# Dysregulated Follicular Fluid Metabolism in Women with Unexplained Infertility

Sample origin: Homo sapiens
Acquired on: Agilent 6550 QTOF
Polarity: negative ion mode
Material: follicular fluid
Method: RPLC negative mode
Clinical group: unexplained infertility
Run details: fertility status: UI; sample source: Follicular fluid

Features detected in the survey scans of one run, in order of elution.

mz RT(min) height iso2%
148.026 1.52 5.9e2 -
305.072 1.52 4.7e2 -
200.092 1.55 1.4e3 -
213.962 1.55 1.4e3 -
158.080 1.55 9.7e2 -
185.080 1.55 9.0e2 -
175.095 1.55 7.3e2 -
171.101 1.55 6.7e2 -
204.988 1.55 6.3e2 -
225.079 1.55 5.5e2 -
146.024 1.55 5.0e2 -
284.998 1.55 4.0e2 -
251.058 1.57 1.2e3 -
115.919 1.57 6.5e2 -
241.114 1.57 5.8e2 -
247.116 1.57 5.7e2 -
271.133 1.57 5.4e2 -
326.987 1.57 5.2e2 -
276.991 1.57 5.1e2 -
179.034 1.57 4.6e2 -
181.053 1.62 8.3e2 -
261.075 1.62 8.3e2 -
243.128 1.62 7.8e2 -
125.095 1.62 6.7e2 -
237.972 1.62 6.5e2 -
251.916 1.62 6.3e2 -
118.028 1.62 6.3e2 -
334.995 1.62 5.9e2 -
216.988 1.62 5.6e2 -
166.086 1.62 4.9e2 -
192.066 1.62 4.6e2 -
190.889 1.62 4.5e2 -
201.108 1.62 3.8e2 -
135.893 1.62 3.7e2 -
200.995 1.62 3.3e2 -
238.975 1.64 9.5e2 -
178.049 1.64 8.2e2 -
192.932 1.64 7.5e2 -
229.154 1.64 7.1e2 -
124.075 1.64 6.9e2 -
154.954 1.64 5.8e2 -
209.078 1.64 4.9e2 -
253.913 1.64 4.7e2 -
157.085 1.64 3.0e2 -
190.050 1.64 2.7e2 -
104.053 1.66 6.9e2 -
261.020 1.66 6.9e2 -
144.044 1.66 6.7e2 -
121.920 1.66 6.4e2 -
334.973 1.66 4.0e2 -
249.916 1.66 3.5e2 -
142.991 1.66 3.5e2 -
145.085 1.67 1.6e3 -
179.840 1.67 6.3e2 -
273.135 1.67 6.0e2 -
160.915 1.67 5.9e2 -
194.867 1.67 4.3e2 -
183.025 1.67 4.0e2 -
200.919 1.67 3.8e2 -
258.135 1.67 3.6e2 -
168.990 1.67 3.5e2 -
259.953 1.69 1.5e3 -
208.902 1.69 7.0e2 -
154.052 1.69 5.7e2 -
134.917 1.69 4.9e2 -
164.019 1.69 4.8e2 -
264.780 1.69 4.6e2 -
245.973 1.71 7.6e2 -
199.097 1.71 6.0e2 -
170.986 1.71 5.9e2 -
146.081 1.71 5.7e2 -
136.040 1.71 5.2e2 -
227.091 1.71 4.2e2 -
215.033 1.71 4.2e2 -
261.949 1.71 3.7e2 -
243.975 1.74 3.6e3 -
301.937 1.74 5.2e2 -
125.872 1.74 4.9e2 -
214.103 1.74 3.7e2 -
266.985 1.76 5.1e2 -
111.008 1.76 4.5e2 -
129.888 1.76 4.4e2 -
171.066 1.76 4.0e2 -
250.993 1.76 3.9e2 -
293.101 1.76 3.7e2 -
261.131 1.80 1.5e3 -
254.985 1.80 6.2e2 -
262.073 1.80 4.4e2 -
202.800 1.80 4.2e2 -
273.032 1.80 3.9e2 -
175.837 1.82 8.4e2 -
177.842 1.82 5.9e2 -
256.821 1.84 4.6e2 -
252.886 1.84 4.1e2 -
176.917 1.84 3.4e2 -
194.873 1.84 3.1e2 -
238.980 1.85 5.0e2 -
190.992 1.85 4.6e2 -
208.988 1.85 4.4e2 -
212.893 1.85 3.9e2 -
